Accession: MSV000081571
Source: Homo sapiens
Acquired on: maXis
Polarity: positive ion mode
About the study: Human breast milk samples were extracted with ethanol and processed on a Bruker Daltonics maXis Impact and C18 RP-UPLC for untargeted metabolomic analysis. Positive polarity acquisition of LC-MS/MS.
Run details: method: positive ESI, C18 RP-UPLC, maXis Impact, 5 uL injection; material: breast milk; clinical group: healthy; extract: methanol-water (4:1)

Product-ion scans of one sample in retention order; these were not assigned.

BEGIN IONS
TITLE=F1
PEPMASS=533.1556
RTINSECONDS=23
182.0319 123
191.0383 456
200.0440 197
251.0567 53
261.0246 79
263.0595 274
272.0655 419
279.0409 97
281.0694 236
321.0491 134
344.0875 118
353.0905 351
362.0969 999
363.0976 51
END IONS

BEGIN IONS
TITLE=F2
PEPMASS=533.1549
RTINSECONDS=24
182.0336 166
191.0389 423
200.0448 229
242.0552 63
261.0279 101
263.0590 301
272.0651 325
279.0385 153
281.0715 206
321.0499 186
344.0850 148
353.0906 545
362.0968 999
363.0985 81
END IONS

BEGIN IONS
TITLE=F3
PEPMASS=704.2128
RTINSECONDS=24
145.0489 31
163.0599 110
325.1125 45
353.0925 36
362.0962 253
363.0988 25
365.1055 999
366.1089 60
END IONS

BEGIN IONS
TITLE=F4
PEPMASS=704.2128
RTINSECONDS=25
145.0491 39
163.0595 110
272.0655 26
325.1138 46
353.0913 39
362.0972 248
365.1056 999
366.1091 62
END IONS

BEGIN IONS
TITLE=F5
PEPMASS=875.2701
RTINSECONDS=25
353.0916 32
362.0974 999
363.0985 77
364.0937 23
533.1552 100
533.6561 47
END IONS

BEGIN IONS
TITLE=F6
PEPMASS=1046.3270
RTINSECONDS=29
163.0593 65
325.1115 76
343.1220 33
362.0970 999
363.0967 65
365.1064 159
533.1562 390
533.6544 162
534.1538 86
END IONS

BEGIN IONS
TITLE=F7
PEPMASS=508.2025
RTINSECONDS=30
120.0799 999
121.0821 62
131.0508 33
145.0533 51
149.0583 39
163.0590 39
166.0865 533
167.0875 66
168.0629 33
200.0438 23
204.0842 31
362.0952 23
365.1065 133
366.1106 30
END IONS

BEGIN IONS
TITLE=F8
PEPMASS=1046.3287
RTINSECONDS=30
163.0644 28
325.1105 67
343.1220 24
353.0958 23
362.0962 999
363.0984 45
364.0916 29
365.1060 146
366.1108 22
366.1318 21
533.1539 341
533.6537 159
534.1530 47
END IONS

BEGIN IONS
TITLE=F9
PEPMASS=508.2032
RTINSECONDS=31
104.0602 39
119.0739 33
120.0806 999
121.0848 74
131.0504 57
138.0537 95
149.0588 81
163.0572 32
166.0858 723
167.0892 54
191.0411 45
272.0632 52
279.0385 43
365.1024 214
END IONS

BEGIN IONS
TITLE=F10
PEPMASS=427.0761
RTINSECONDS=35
124.9955 179
170.9975 219
177.0088 112
185.0132 248
189.0061 116
191.0407 104
200.0434 113
201.0080 137
219.0183 199
237.0291 267
261.0262 710
279.0387 999
297.0607 127
321.0460 120
END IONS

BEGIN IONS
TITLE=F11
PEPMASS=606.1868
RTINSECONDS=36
182.0368 109
261.0328 96
264.0700 437
272.0684 377
273.0790 101
281.0687 101
337.0961 87
353.0938 312
354.0912 106
357.2357 88
362.0971 999
365.1018 101
435.1256 361
447.1365 87
END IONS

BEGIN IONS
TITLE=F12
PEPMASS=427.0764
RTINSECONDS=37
158.9964 265
170.9937 210
177.0039 113
189.0079 162
195.0128 181
201.0024 177
203.0197 90
207.0191 116
237.0328 128
261.0296 346
262.0313 90
279.0362 999
280.0333 135
321.0516 93
END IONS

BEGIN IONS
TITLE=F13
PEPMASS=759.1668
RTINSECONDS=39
261.0286 83
279.0377 547
280.0359 90
321.0491 383
393.0703 140
417.0476 175
419.0382 101
423.0748 91
435.0583 371
437.0424 123
437.0713 137
483.0999 999
484.1188 134
603.1479 413
END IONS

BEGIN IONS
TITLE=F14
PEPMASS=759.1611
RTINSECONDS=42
261.0267 241
275.0106 81
279.0402 326
321.0522 610
362.0909 85
365.1114 95
417.0432 292
419.0429 122
435.0550 421
436.0674 94
437.0544 210
483.1029 999
484.1081 196
603.1374 268
END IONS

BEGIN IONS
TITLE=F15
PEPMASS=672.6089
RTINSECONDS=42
191.0380 112
200.0442 161
261.0257 95
263.0595 340
272.0640 269
279.0410 207
281.0725 390
321.0525 184
344.0860 126
353.0916 618
354.0943 97
362.0946 999
483.1029 144
622.0402 140
END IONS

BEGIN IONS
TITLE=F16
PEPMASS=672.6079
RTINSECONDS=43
182.0358 163
191.0400 265
200.0476 147
261.0329 125
263.0595 151
272.0647 390
281.0704 286
293.0687 90
321.0514 237
353.0913 467
354.0982 104
355.0809 102
362.0971 999
622.0386 113
END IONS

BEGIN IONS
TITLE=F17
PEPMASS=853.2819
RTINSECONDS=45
168.0642 97
186.0743 76
204.0878 174
365.1026 182
366.1487 189
447.1288 55
454.9865 54
471.5061 54
500.9266 51
511.1636 999
512.1650 87
513.1583 116
514.5797 63
622.0371 56
END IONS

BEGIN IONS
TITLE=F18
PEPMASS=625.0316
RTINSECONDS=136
331.9530 25
393.9719 40
413.9807 21
455.9858 35
475.9933 40
477.9877 54
540.0057 134
541.0086 39
558.0112 39
622.0285 999
623.0322 323
END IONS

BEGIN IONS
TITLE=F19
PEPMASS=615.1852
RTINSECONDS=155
301.0746 109
303.0826 21
323.0491 37
337.1050 999
338.1110 143
436.9854 23
455.9414 21
463.0150 26
464.8272 22
497.7825 24
543.0711 25
END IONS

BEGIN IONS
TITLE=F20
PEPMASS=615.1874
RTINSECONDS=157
201.9713 38
301.0740 174
302.0742 53
302.1123 38
336.9931 37
337.1061 999
338.1140 130
338.1732 37
405.9597 35
434.4099 43
460.4908 47
479.9627 34
481.9335 35
566.1292 41
END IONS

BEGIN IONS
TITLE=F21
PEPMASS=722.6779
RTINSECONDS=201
101.0725 274
116.0714 875
129.1021 324
157.1053 277
183.1486 658
211.1445 497
216.1306 291
240.1327 409
298.1758 296
327.1702 267
353.2191 322
371.2272 999
468.2794 324
668.3978 263
END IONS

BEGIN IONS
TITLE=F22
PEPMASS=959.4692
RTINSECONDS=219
171.1129 61
183.1512 179
184.1732 56
190.1252 59
211.1444 201
212.1449 78
286.1778 999
287.1757 127
337.1017 52
385.2538 84
787.8596 70
858.4088 83
858.6193 56
858.8868 52
END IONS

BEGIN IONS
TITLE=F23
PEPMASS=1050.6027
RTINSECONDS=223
158.1328 129
169.1357 116
183.1500 203
211.1402 387
218.1128 112
286.1775 690
287.1825 127
354.1790 453
414.2341 488
425.2486 128
680.3237 132
888.9879 220
889.4825 130
1050.6035 999
END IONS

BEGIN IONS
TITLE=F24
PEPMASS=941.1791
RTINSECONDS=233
169.0962 449
183.0748 276
200.1042 511
226.1188 631
268.1650 999
367.2318 854
368.2417 205
422.2408 235
467.2617 285
480.3229 470
566.3271 447
679.4089 535
875.1534 216
875.4902 232
END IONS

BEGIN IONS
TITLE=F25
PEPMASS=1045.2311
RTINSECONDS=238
243.1099 428
280.1674 631
372.1508 766
426.2352 585
485.2350 999
572.3299 621
572.8259 409
687.3787 666
729.4031 452
782.8950 645
783.4100 581
784.9451 688
862.4668 471
986.5243 463
END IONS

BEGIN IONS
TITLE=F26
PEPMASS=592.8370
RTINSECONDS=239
120.0784 417
169.1330 321
171.1124 326
181.0977 342
198.1225 322
214.1272 478
217.1321 613
226.1177 999
227.1205 378
244.1657 438
339.2024 433
341.1449 362
444.2353 566
507.2248 338
END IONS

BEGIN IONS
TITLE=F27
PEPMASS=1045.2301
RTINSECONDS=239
169.1351 472
197.1265 283
230.1145 305
243.1070 999
372.1519 678
426.2361 404
485.2332 477
572.3234 382
598.3226 290
782.9052 288
783.4072 317
784.9459 293
785.4430 324
862.4793 420
END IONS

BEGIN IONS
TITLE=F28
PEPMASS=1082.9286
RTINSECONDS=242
197.1286 610
280.1619 698
426.2329 790
485.2391 867
572.3280 595
598.3107 540
712.3966 539
784.9384 564
785.4373 968
839.4501 644
839.9525 571
862.4786 913
937.5009 528
1082.9250 999
END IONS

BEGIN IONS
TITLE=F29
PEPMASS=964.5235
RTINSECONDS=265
116.0712 179
226.1194 999
229.1552 189
328.1687 318
339.2023 480
341.1462 286
454.2664 611
507.2252 397
845.4186 295
906.5020 234
906.9948 234
907.4872 319
960.4911 184
964.5214 731
END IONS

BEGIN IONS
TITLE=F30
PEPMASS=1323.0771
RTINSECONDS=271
101.0736 185
138.0511 206
197.1251 163
299.1680 237
325.1924 336
396.2201 188
424.2562 245
495.3009 180
496.2961 210
608.3731 229
721.4590 316
722.4610 227
862.4766 162
1323.0841 999
END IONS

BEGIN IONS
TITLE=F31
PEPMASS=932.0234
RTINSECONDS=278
110.0732 649
129.1021 448
183.1495 522
211.1437 999
217.1327 536
226.1198 888
245.1274 373
326.2044 491
484.7875 379
507.2214 745
508.2278 294
640.3651 436
753.4410 388
932.0164 730
END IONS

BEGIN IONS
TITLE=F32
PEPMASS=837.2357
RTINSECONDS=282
115.0861 192
120.0791 244
136.0768 239
183.1493 461
198.1229 250
211.1443 370
217.1333 273
226.1191 999
245.1295 263
268.1634 326
318.1440 213
340.1761 268
367.2373 211
437.2174 207
END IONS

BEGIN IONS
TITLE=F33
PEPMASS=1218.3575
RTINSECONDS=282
185.1295 678
211.1440 344
226.1184 686
280.1636 372
298.1784 376
298.2130 417
323.1700 545
354.1768 786
426.2343 534
453.2439 355
784.9471 465
862.4830 472
1143.6530 999
1144.6560 558
END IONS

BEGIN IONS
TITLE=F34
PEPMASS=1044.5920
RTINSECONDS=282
136.0755 278
183.1499 450
185.1271 242
211.1443 371
226.1176 999
245.1278 240
268.1654 331
340.1628 295
354.1768 372
410.2409 278
453.2426 400
473.2389 275
566.3280 239
578.2964 224
END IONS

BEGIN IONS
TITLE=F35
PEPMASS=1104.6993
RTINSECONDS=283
183.1489 524
211.1430 428
226.1182 999
245.1294 389
268.1635 392
340.1624 464
410.2383 494
437.2168 398
453.2482 425
473.2403 456
566.3289 368
1071.5562 476
1072.0591 619
1072.5612 594
END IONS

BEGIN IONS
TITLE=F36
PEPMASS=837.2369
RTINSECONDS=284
136.0744 274
169.1325 244
183.1495 454
211.1435 517
217.1333 206
226.1187 999
227.1025 217
245.1293 353
268.1650 266
340.1826 298
410.2389 229
453.2438 269
473.2395 220
578.2957 215
END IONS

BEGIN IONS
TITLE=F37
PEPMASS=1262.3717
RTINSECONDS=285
183.1491 481
211.1431 385
226.1175 820
268.1653 528
318.1436 425
340.1630 417
367.2349 459
410.2394 686
453.2439 447
473.2401 488
566.3289 443
1071.5615 685
1072.0568 999
1072.5551 502
END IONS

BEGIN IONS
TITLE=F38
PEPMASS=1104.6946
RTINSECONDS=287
136.0753 302
169.0997 249
183.1491 416
211.1441 486
226.1177 999
268.1667 373
318.1441 271
410.2355 285
437.2184 256
473.2401 355
677.3981 284
973.4940 290
1071.5659 457
1072.0619 271
END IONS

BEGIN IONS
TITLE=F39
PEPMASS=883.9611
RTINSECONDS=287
129.1051 231
136.0751 322
169.1322 269
181.0961 236
183.1490 842
198.1264 222
211.1434 603
217.1327 285
226.1195 999
227.1019 245
268.1666 384
340.1660 325
340.1816 309
367.2334 243
END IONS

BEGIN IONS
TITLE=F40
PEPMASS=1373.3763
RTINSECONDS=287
169.0980 436
183.1485 659
211.1470 465
226.1167 835
268.1661 466
340.1623 557
367.2343 700
410.2395 854
453.2473 448
566.3285 549
1071.5592 777
1072.0593 999
1072.5581 635
1073.0623 446
END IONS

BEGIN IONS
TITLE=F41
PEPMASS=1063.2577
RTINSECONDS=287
183.1451 160
211.1398 87
217.1314 137
226.1190 459
245.1329 122
323.1736 144
328.1502 104
345.1785 999
346.1835 234
408.2572 105
436.2544 241
487.2491 127
780.4057 113
781.4104 83
END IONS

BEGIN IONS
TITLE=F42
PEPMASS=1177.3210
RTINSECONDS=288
169.0960 603
183.1489 420
211.1465 476
226.1170 999
245.1255 355
268.1656 689
340.1646 372
410.2391 441
453.2433 415
473.2390 349
566.3285 424
1071.5587 489
1072.0591 533
1072.5632 451
END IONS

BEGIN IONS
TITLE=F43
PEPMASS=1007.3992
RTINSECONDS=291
136.0755 251
183.1491 510
211.1433 605
226.1192 999
245.1279 243
261.1252 249
268.1668 315
340.1656 394
410.2401 320
453.2420 309
473.2350 277
566.3333 286
776.4645 281
942.4979 305
END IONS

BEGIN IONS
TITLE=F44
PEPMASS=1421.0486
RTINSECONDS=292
183.1459 138
211.1453 180
211.1799 643
239.1735 999
336.2287 644
337.2299 155
421.3155 218
436.2687 142
449.3133 342
453.2455 159
552.3203 127
553.3124 151
572.3278 135
1361.5222 147
END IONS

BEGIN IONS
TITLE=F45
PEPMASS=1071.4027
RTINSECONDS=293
183.1492 572
211.1457 650
226.1191 999
227.1054 250
244.1659 415
340.1581 225
344.1992 250
436.2556 324
453.2429 360
473.2437 254
584.3049 568
584.8085 299
609.2977 294
942.4969 401
END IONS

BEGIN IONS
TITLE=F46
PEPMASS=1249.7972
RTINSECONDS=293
183.1491 525
211.1436 529
226.1194 999
244.1653 593
268.1620 203
318.1469 257
324.2266 216
410.2349 191
437.2130 239
473.2383 236
584.3150 208
1073.1798 242
1127.5254 222
1127.8838 207
END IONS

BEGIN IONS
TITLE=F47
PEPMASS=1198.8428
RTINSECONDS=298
183.1471 358
211.1445 381
226.1182 999
323.1723 251
327.1656 168
339.2016 170
436.2554 433
511.2858 300
598.2986 231
624.3692 267
687.3818 526
687.8828 324
688.3857 200
1060.6218 166
END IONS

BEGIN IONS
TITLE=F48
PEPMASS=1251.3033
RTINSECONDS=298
183.1482 148
211.1444 188
226.1184 642
323.1693 243
327.1678 135
341.1799 136
342.1834 128
436.2555 402
438.2330 999
439.2362 217
511.2852 214
598.3016 134
624.3738 154
1059.6239 205
END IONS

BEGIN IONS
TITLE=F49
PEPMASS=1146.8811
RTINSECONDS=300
115.0857 166
169.0962 158
183.1486 442
198.1236 183
211.1445 356
226.1183 999
245.1283 172
318.1426 169
323.1714 192
436.2536 485
453.2421 225
511.2858 167
624.3698 204
1143.6444 196
END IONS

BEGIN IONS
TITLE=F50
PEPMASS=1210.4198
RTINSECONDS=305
183.1500 375
198.1224 197
211.1435 628
212.1417 215
226.1197 999
226.1541 194
323.1697 328
327.1671 212
339.1995 202
410.2354 249
436.2537 410
453.2443 240
473.2421 199
1143.6519 194
END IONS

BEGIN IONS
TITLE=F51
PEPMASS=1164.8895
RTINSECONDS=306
183.1483 440
211.1441 450
226.1182 999
226.1547 208
323.1710 343
436.2557 441
470.2416 290
511.2867 226
598.3002 221
624.3717 208
640.3773 342
697.3756 212
1059.6191 199
1143.6471 260
END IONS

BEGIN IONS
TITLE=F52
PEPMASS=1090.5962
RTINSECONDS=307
110.0701 201
183.1492 491
198.1214 353
211.1435 588
217.1336 201
226.1176 999
227.1197 228
245.1301 272
323.1698 391
354.1779 258
410.2362 329
436.2547 348
453.2438 264
598.2967 280
END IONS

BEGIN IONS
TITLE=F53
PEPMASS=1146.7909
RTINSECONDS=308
155.1170 179
169.1355 172
183.1481 336
197.1279 211
203.1207 261
211.1431 510
226.1184 999
323.1705 275
354.1826 159
436.2528 321
453.2454 196
507.2186 169
511.2867 253
598.2969 201
END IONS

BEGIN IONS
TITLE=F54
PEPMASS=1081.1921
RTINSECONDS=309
183.1478 531
211.1440 560
226.1186 999
226.1548 239
268.1268 197
323.1710 431
327.1637 257
354.1838 199
436.2562 369
511.2854 259
598.3018 337
624.3691 223
697.3759 304
1059.6166 203
END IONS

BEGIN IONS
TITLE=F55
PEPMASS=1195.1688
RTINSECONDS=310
183.1480 376
211.1438 551
226.1183 999
268.1289 534
286.1385 539
323.1700 349
381.2111 575
399.2228 542
436.2549 611
511.2889 306
598.3011 353
624.3689 406
1059.6169 292
1143.6567 349
END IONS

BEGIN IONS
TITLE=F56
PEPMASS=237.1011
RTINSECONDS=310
135.0427 53
136.1065 47
156.9878 56
157.0186 45
172.0624 52
178.1111 58
183.0664 232
197.0070 49
201.0772 122
202.0771 82
219.0887 186
220.0924 88
221.0941 49
237.1010 999
END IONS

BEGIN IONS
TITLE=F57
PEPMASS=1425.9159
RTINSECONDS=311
183.1492 230
211.1466 215
226.1178 999
227.1215 125
408.2596 130
436.2526 412
437.2610 127
470.2427 145
511.2831 210
512.2891 151
598.3036 169
624.3775 242
625.3778 133
697.3604 123
END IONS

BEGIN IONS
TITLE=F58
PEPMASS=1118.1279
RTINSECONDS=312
183.1499 531
211.1451 422
217.1344 190
226.1187 999
268.1306 234
339.2036 189
340.1673 181
410.2434 199
436.2568 298
507.2222 231
511.2864 248
566.3286 326
572.3274 185
624.3726 232
END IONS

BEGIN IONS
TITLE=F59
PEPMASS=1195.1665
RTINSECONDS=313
183.1498 455
211.1444 497
226.1180 999
268.1291 774
286.1392 582
323.1713 450
381.2141 447
399.2235 600
436.2552 590
511.2854 380
598.3026 278
862.4760 237
1060.6042 305
1143.6488 363
END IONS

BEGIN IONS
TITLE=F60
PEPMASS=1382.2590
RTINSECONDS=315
183.1495 346
226.1197 349
268.1647 576
410.2412 549
465.2158 374
473.2422 482
566.3306 425
578.2937 339
682.3694 357
736.3636 351
1167.5980 424
1284.6880 345
1363.7252 753
1364.7404 999
END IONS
